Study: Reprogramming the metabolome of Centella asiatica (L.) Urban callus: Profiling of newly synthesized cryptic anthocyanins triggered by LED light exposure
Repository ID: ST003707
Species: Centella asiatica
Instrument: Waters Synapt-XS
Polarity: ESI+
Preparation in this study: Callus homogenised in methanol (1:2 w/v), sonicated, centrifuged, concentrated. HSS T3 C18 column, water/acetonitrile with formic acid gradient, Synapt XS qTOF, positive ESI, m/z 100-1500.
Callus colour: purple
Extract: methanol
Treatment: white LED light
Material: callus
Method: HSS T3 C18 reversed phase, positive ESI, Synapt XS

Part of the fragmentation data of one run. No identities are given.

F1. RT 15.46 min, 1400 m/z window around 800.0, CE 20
> 124.0954;100%

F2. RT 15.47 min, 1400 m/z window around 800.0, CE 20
> 124.0971;100%

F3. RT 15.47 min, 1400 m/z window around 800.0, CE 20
> 124.0967;100%

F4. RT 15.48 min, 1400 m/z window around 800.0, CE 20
> 124.0966;100%

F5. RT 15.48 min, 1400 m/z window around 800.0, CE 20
> 124.0949;100%

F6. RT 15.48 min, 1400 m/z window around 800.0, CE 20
> 124.0987;100%

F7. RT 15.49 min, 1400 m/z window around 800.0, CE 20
> 124.0835;36%
> 124.0943;100%
> 124.1027;66%

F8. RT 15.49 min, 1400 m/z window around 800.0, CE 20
> 124.0965;100%

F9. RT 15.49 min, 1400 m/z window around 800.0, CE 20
> 124.0837;23%
> 124.0965;100%

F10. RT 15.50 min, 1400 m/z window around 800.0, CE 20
> 124.0965;100%

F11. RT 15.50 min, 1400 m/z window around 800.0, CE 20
> 124.0968;100%

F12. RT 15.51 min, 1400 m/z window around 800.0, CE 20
> 124.0920;100%
> 124.0989;83%
> 324.3100;23%
